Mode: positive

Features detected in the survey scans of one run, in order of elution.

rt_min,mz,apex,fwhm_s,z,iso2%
6.56,508.302,5.4e3,3,1,-
6.56,367.284,3.4e3,3,1,-
6.56,229.143,3.4e3,5,-,-
6.56,468.307,2.3e3,3,-,-
6.56,301.140,6.4e3,5,-,-
6.56,217.104,4.3e3,8,-,-
6.56,282.907,3.4e3,2,-,-
6.56,355.072,3.2e3,3,-,-
6.56,371.099,3.0e3,3,-,-
6.56,273.914,2.9e3,4,-,-
6.57,232.927,5.1e3,31,-,-
6.57,184.003,7.1e3,31,-,-
6.57,168.023,2.3e3,6,-,-
6.58,239.966,7.4e3,13,-,-
6.58,134.117,6.2e3,65,-,-
6.58,274.653,2.9e3,6,-,-
6.58,510.354,1.6e4,6,1,-
6.58,110.008,8.6e3,30,-,-
6.59,229.139,3.5e3,3,-,-
6.61,342.335,8.5e3,3,-,-
6.61,824.535,2.8e3,3,-,-
6.62,506.325,1.5e4,2,-,-
6.62,452.372,1.2e4,3,1,-
6.62,292.300,4.5e3,4,1,-
6.62,441.211,2.6e3,4,-,-
6.63,464.531,1.9e4,3,-,-
6.63,443.250,8.6e3,19,-,-
6.63,482.235,5.4e3,5,-,-
6.63,898.606,5.0e3,4,1,15
6.63,458.320,3.2e3,4,2,-
6.63,326.378,3.1e3,3,-,-
6.63,565.254,3.1e3,4,-,-
6.63,520.230,2.9e3,4,-,-
6.63,273.663,1.1e4,3,2,-
6.63,243.644,3.9e3,3,-,-
6.64,530.358,8.4e3,3,1,-
6.64,780.509,5.0e3,3,1,-
6.64,592.328,2.3e3,3,-,-
6.64,854.580,1.1e4,4,1,11
6.64,632.321,6.0e3,3,1,-
6.64,272.656,4.2e3,3,-,-
6.64,285.674,2.9e3,3,2,-
6.65,506.357,1.7e4,3,1,-
6.65,335.638,3.6e3,3,2,-
6.65,165.987,5.0e3,3,-,-
6.65,490.287,4.4e3,3,1,-
6.65,253.633,4.3e3,3,-,-
6.65,437.191,2.7e3,13,-,-
6.66,440.410,2.9e3,3,-,-
6.66,414.357,8.0e3,3,-,-
6.67,736.481,8.2e3,3,1,-
6.67,815.509,3.8e3,4,1,-
6.67,343.285,2.7e3,20,-,-
6.67,297.239,4.0e3,5,-,-
6.67,341.266,3.0e3,6,-,-
6.67,413.271,2.6e3,8,-,-
6.68,217.104,5.1e3,2,-,-
6.68,505.224,4.7e3,26,-,-
6.68,437.197,2.4e3,2,-,-
6.68,274.656,1.9e4,2,2,-
6.68,771.484,6.5e3,4,1,11
6.68,594.306,6.4e3,3,1,-
6.68,82.015,2.9e3,9,-,-
6.68,316.632,2.8e3,3,-,-
6.69,283.661,3.2e3,3,-,-
6.70,692.455,6.9e3,3,1,-
6.70,309.278,3.4e3,3,-,-
6.70,415.305,2.8e3,3,-,-
6.71,350.325,1.8e4,3,1,-
6.71,727.458,9.4e3,4,1,8
6.71,151.096,7.8e3,3,-,-
6.71,330.249,5.4e3,4,-,-
6.71,394.349,4.6e3,3,1,-
6.71,389.221,4.1e3,3,1,-
6.71,345.194,3.4e3,3,-,-
6.71,267.250,3.0e3,3,-,-
6.71,160.984,2.7e3,3,-,-
6.72,343.224,8.9e3,3,1,-
6.72,282.903,3.9e3,17,-,-
6.72,311.275,3.4e3,4,-,-
6.72,366.320,3.0e3,4,-,-
6.72,421.270,1.4e4,27,-,-
6.72,251.636,8.8e3,1,2,-
6.73,683.432,1.2e4,4,1,7
6.73,228.233,1.0e4,3,-,-
6.73,486.294,1.3e4,4,1,-
6.74,648.429,5.9e3,3,1,-
6.74,256.954,2.4e3,30,-,-
6.75,639.405,1.6e4,4,1,6
6.75,169.046,3.2e3,25,-,-
6.75,422.275,3.0e3,17,-,-
6.75,617.423,2.5e3,4,-,-
6.75,438.301,2.8e3,4,-,-
6.75,413.262,2.7e3,3,-,-
6.76,239.966,6.5e3,8,-,-
6.76,217.104,5.6e3,6,-,-
6.76,438.294,2.9e3,14,-,-
6.77,595.379,1.7e4,4,1,-
6.77,604.406,5.2e3,4,1,-
6.77,151.035,4.6e3,17,-,-
6.77,313.273,3.5e3,4,-,-
6.77,82.019,2.7e3,6,-,-
6.77,165.986,5.5e3,3,-,-
6.77,125.086,4.3e3,16,-,-
6.77,573.398,3.4e3,4,-,-
6.77,523.231,2.8e3,4,-,-
6.77,611.354,2.4e3,4,1,-
6.78,229.142,3.4e3,3,-,-
6.78,788.608,2.6e3,17,-,-
6.78,529.371,3.6e3,4,-,-
6.80,490.328,1.8e4,3,1,4
6.80,536.370,1.7e4,4,-,-
6.80,677.340,3.8e3,3,1,24
6.80,534.390,3.0e3,6,1,-
6.80,394.269,4.4e3,3,1,-
6.80,485.345,3.8e3,5,-,-
6.80,287.662,3.3e3,4,-,-
6.80,788.618,2.7e3,2,-,-
6.81,560.380,4.4e3,4,1,-
6.81,226.157,3.3e3,3,-,-
6.81,530.405,2.6e3,4,1,-
6.82,441.321,5.6e3,4,-,-
6.82,282.907,3.5e3,3,-,-
6.83,458.347,1.6e4,4,1,-
6.83,414.320,2.4e3,5,-,-
6.83,231.910,2.4e3,3,-,-
6.83,486.380,2.9e3,4,1,-
6.83,397.295,2.8e3,5,-,-
6.83,442.347,2.4e3,5,-,-
6.84,375.249,1.0e4,4,1,-
6.84,422.275,2.6e3,14,-,-
6.85,516.354,4.0e3,4,-,-
6.85,428.334,2.5e3,19,1,-
6.85,399.767,4.0e3,21,-,-
6.85,245.631,3.1e3,3,-,-
6.85,437.195,2.9e3,8,-,-
6.86,574.385,5.7e3,3,1,-
6.86,474.297,4.7e3,3,1,16
6.86,245.635,3.0e3,3,-,-
6.86,346.269,3.9e3,2,1,-
6.86,324.289,3.4e3,3,1,-
6.87,231.907,2.7e3,2,-,-
6.87,480.313,2.9e3,4,1,-
6.88,360.361,1.1e4,3,1,-
6.88,504.305,6.6e3,3,-,-
6.88,260.638,4.3e3,3,-,-
6.89,369.122,2.8e3,3,-,-
6.89,732.553,2.6e3,28,1,-
6.89,450.354,1.0e4,3,1,-
6.89,330.244,7.8e3,4,1,-
6.90,428.584,8.2e3,2,-,-
6.90,229.142,3.7e3,5,-,-
6.91,546.353,1.7e4,3,1,-
6.91,281.662,1.3e4,3,2,-
6.91,608.323,4.4e3,3,-,-
6.91,282.903,3.4e3,6,-,-
6.91,490.329,3.1e3,4,1,-
6.91,323.638,2.4e3,3,-,-
6.92,82.015,2.4e3,11,-,-
6.92,239.969,5.6e3,2,-,-
6.92,273.917,3.9e3,6,-,-
6.93,229.139,3.9e3,16,-,-
6.94,115.964,5.0e3,73,-,-
6.95,124.958,2.9e3,33,-,-
6.96,273.914,3.7e3,5,-,-
6.96,504.345,2.4e3,3,-,-
6.97,413.269,4.1e3,14,-,-
6.97,309.204,7.0e3,3,1,-
6.97,312.362,4.4e3,4,1,-
6.97,297.240,4.3e3,4,1,-
6.97,450.291,3.9e3,13,1,-
6.98,478.326,5.4e3,6,1,-
6.98,169.044,2.6e3,4,-,-
6.98,217.104,6.3e3,12,-,-
6.98,437.190,3.3e3,11,-,-
6.98,341.266,2.6e3,2,-,-
6.99,166.104,2.4e3,6,-,-
6.99,627.532,4.8e3,33,1,-
6.99,125.086,4.7e3,13,-,-
6.99,229.139,4.0e3,6,-,-
7.00,400.378,3.9e3,2,-,-
7.00,441.187,6.4e3,3,1,-
7.01,338.346,7.1e3,2,-,-
7.01,280.098,6.7e3,3,-,-
7.01,101.950,6.4e3,1,-,-
7.01,231.907,3.7e3,4,-,-
7.01,177.113,2.3e3,48,-,-
7.02,448.287,4.6e3,3,-,-
7.02,475.280,3.8e3,7,-,-
7.02,566.275,1.9e4,3,1,6
7.02,780.549,1.5e4,3,1,-
7.02,806.559,5.9e3,6,-,-
7.02,550.388,4.0e3,3,-,-
7.02,804.548,3.7e3,3,-,-
7.02,867.539,3.2e3,3,1,-
7.02,589.175,3.0e3,3,-,-
7.02,754.531,3.0e3,4,-,-
7.02,605.248,3.0e3,3,-,-
7.02,572.370,3.0e3,2,-,-
7.02,560.411,2.5e3,7,-,-
7.02,666.469,2.3e3,14,-,-
7.03,269.643,1.5e4,3,2,-
7.03,588.255,7.2e3,3,-,-
7.03,399.216,6.7e3,2,-,-
7.03,583.263,5.7e3,3,1,-
7.03,302.614,5.4e3,3,-,-
7.03,290.138,5.3e3,4,-,-
7.03,261.646,4.3e3,3,-,-
7.03,529.254,4.0e3,2,-,-
7.03,271.980,3.4e3,3,-,-
7.03,512.280,3.4e3,2,2,-
7.03,579.269,3.0e3,3,-,-
7.03,650.228,2.8e3,2,-,-
7.03,832.581,2.8e3,4,-,-
7.03,893.554,2.6e3,3,-,-
7.03,461.263,1.7e4,3,1,8
7.03,310.309,1.4e4,3,1,-
7.03,482.838,1.2e4,2,1,-
7.03,518.255,1.1e4,4,1,-
7.03,480.404,9.4e3,3,-,-
7.03,963.636,7.5e3,2,1,-
7.03,500.243,6.3e3,4,-,-
7.03,520.771,4.8e3,2,1,-
7.03,504.533,4.7e3,2,-,-
7.03,985.608,3.7e3,2,1,-
7.03,577.245,2.9e3,3,1,-
7.03,611.921,2.7e3,3,2,-
7.03,493.809,2.5e3,3,-,-
7.03,530.254,2.3e3,3,-,-
7.04,273.163,7.0e3,4,-,-
7.04,583.268,4.9e3,4,-,-
7.04,541.292,7.4e3,3,2,-
7.04,177.957,3.1e3,4,-,-
7.05,514.331,8.4e3,3,2,-
7.05,531.309,6.1e3,3,2,-
7.05,491.794,2.8e3,3,2,-
7.05,533.807,2.7e3,3,-,-
7.05,500.799,2.6e3,3,-,-
7.06,530.378,1.6e4,3,-,-
7.06,614.336,1.3e4,3,1,-
7.06,552.330,1.1e4,3,2,-
7.06,554.332,1.0e4,3,2,-
7.06,627.470,8.6e3,2,1,-
7.06,184.073,8.3e3,4,-,-
7.06,294.187,8.1e3,3,2,-
7.06,805.025,6.5e3,2,2,-
7.06,647.289,6.0e3,4,-,-
7.06,273.674,5.0e3,3,-,-
7.06,291.650,4.9e3,2,-,-
7.06,808.025,4.3e3,2,1,-
7.06,283.175,4.3e3,4,-,-
7.06,312.160,3.8e3,3,2,-
7.06,333.622,3.3e3,4,2,-
7.06,375.214,3.0e3,3,3,-
7.06,619.294,2.8e3,4,-,-
7.06,794.988,2.6e3,2,2,-
7.06,572.299,2.3e3,2,2,-
7.06,839.518,2.3e3,2,-,-
7.06,323.638,1.9e4,4,2,-
7.06,625.312,1.6e4,3,-,-
7.06,282.669,1.5e4,4,-,-
7.06,592.346,1.2e4,3,1,17
7.06,646.277,1.1e4,3,-,-
7.06,626.301,9.8e3,3,1,27
7.06,332.627,7.9e3,4,2,-
7.06,535.356,7.7e3,3,2,-
7.06,370.365,7.7e3,4,1,-
7.06,315.650,7.1e3,4,2,-
7.06,630.304,6.4e3,4,-,-
7.06,311.163,6.4e3,3,2,-
7.06,303.192,6.4e3,3,2,-
7.06,283.661,4.4e3,4,-,-
7.06,585.828,3.4e3,3,2,-
7.06,571.303,3.2e3,3,2,-
7.06,648.281,2.9e3,4,1,-
7.06,632.947,2.8e3,4,2,-
7.06,388.204,2.7e3,4,-,-
7.06,580.289,2.7e3,3,-,-
7.06,593.812,2.3e3,3,-,-
7.07,299.654,2.9e3,2,-,-
7.07,604.312,2.6e3,3,-,-
7.07,693.292,2.5e3,4,-,-
7.07,272.656,2.5e3,3,-,-
7.07,735.416,7.5e3,3,1,-
7.07,622.383,2.7e3,2,-,-
7.08,600.402,7.1e3,3,1,-
7.09,472.357,2.9e3,3,-,-
7.10,273.914,3.2e3,4,-,-
7.10,709.492,3.2e3,25,-,-
7.10,229.139,3.6e3,2,-,-
7.11,343.283,5.2e3,3,-,-
7.11,282.903,2.4e3,8,-,-
7.12,385.292,2.8e3,4,-,-
7.13,341.266,6.0e3,2,-,-
7.13,441.297,4.5e3,3,-,-
7.13,273.646,3.7e3,3,-,-
7.13,396.382,2.3e3,3,-,-
7.13,530.321,7.9e3,3,1,-
7.13,297.240,4.6e3,3,1,-
7.13,239.966,4.4e3,3,1,-
7.13,367.322,3.2e3,4,1,-
7.13,490.331,2.5e3,3,-,-
7.14,184.003,4.8e3,8,-,-
7.14,232.890,2.9e3,23,-,-
7.14,167.986,2.7e3,50,-,-
7.14,425.266,9.9e3,3,1,-
7.15,229.142,4.0e3,8,-,-
7.15,403.282,3.8e3,3,1,-
7.15,472.363,3.6e3,16,-,-
7.15,359.242,2.3e3,8,-,-
7.15,294.671,1.7e4,3,2,-
7.16,344.261,5.7e3,5,1,11
7.16,634.339,5.1e3,3,1,-
7.16,437.197,3.2e3,4,-,-
7.16,450.313,5.1e3,2,1,-
7.17,239.969,3.9e3,2,-,-
7.17,273.917,3.5e3,5,-,-
7.17,412.776,3.9e3,34,-,-
7.18,225.911,6.2e3,64,-,-
7.19,485.114,3.2e3,3,-,-
7.19,425.215,3.0e3,17,-,-
7.19,504.343,2.7e3,3,-,-
7.19,371.765,5.5e3,63,-,-
7.20,526.314,1.3e4,9,1,-
7.20,548.295,3.3e3,11,1,-
7.20,354.283,3.2e3,44,-,-
7.20,398.760,2.8e3,67,-,-
7.21,325.200,1.2e4,3,1,21
7.21,409.166,7.6e3,3,1,-
7.21,471.137,4.7e3,3,1,-
7.21,400.304,3.1e3,19,1,-
7.21,489.109,2.5e3,3,-,-
7.21,285.221,1.2e4,3,1,-
7.21,347.195,6.6e3,3,1,-
7.21,267.210,4.3e3,3,-,-
7.22,502.260,4.0e3,4,1,-
7.22,300.288,3.0e3,3,-,-
7.22,422.729,2.6e3,3,-,-
7.23,461.234,1.5e4,3,1,-
7.23,445.268,8.5e3,3,1,-
7.23,485.300,8.0e3,3,2,-
7.23,484.250,6.6e3,3,-,-
7.23,534.304,5.1e3,3,1,22
7.23,448.315,4.4e3,3,-,-
7.23,253.652,4.2e3,4,2,-
7.23,567.270,4.2e3,4,-,-
7.23,259.170,3.8e3,3,-,-
7.23,727.562,3.7e3,4,-,-
7.23,261.646,3.6e3,4,-,-
7.23,466.832,3.1e3,2,-,-
7.24,294.315,1.6e4,4,1,-
7.24,522.247,1.3e4,3,1,43
7.24,312.326,5.1e3,3,-,-
7.24,754.533,3.4e3,15,-,-
7.24,392.288,3.2e3,3,-,-
7.24,867.542,2.9e3,4,1,-
7.24,463.256,2.6e3,5,-,-
7.24,604.435,2.5e3,23,-,-
7.24,572.261,4.2e3,2,-,-
7.24,282.143,3.0e3,3,-,-
7.25,530.358,8.6e3,3,1,-
7.25,273.914,2.4e3,3,-,-
7.25,733.402,1.2e4,3,1,-
7.25,274.673,4.4e3,4,-,-
7.25,273.663,2.7e3,3,-,-
7.26,511.390,9.5e3,4,-,-
7.27,388.392,5.1e3,4,1,-
7.27,445.122,3.6e3,3,1,-
7.27,374.301,2.6e3,4,-,-
7.28,282.281,3.1e3,2,-,-
7.28,124.959,2.7e3,23,-,-
7.28,335.150,6.7e3,6,1,-
7.29,317.179,1.3e4,3,1,-
7.29,239.969,2.7e3,8,-,-
7.29,385.165,2.7e3,6,-,-
7.30,301.199,2.3e3,3,-,-
7.31,371.264,1.2e4,53,1,-
7.31,751.411,8.6e3,2,-,-
7.31,201.975,3.4e3,59,-,-
7.32,482.415,9.2e3,3,1,-
7.32,514.326,7.2e3,3,-,-
7.32,370.279,2.3e3,6,-,-
7.32,534.390,3.0e3,17,-,-
7.33,377.265,5.0e3,3,1,-
7.33,263.237,4.6e3,3,-,-
7.33,337.274,4.2e3,3,-,-
7.33,273.914,3.0e3,5,-,-
7.34,439.236,4.7e3,3,1,-
7.34,355.283,4.1e3,8,-,-
7.34,437.300,2.4e3,34,-,-
7.35,362.236,3.4e3,18,-,-
7.35,472.366,3.3e3,3,-,-
7.35,536.406,2.8e3,3,-,-
7.35,280.095,2.5e3,9,-,-
7.36,538.342,3.3e3,20,-,-
7.37,709.493,3.8e3,22,-,-
7.37,311.255,3.3e3,6,-,-
7.37,145.954,2.9e3,30,-,-
7.37,305.158,2.3e3,8,-,-
7.37,399.769,6.3e3,39,-,-
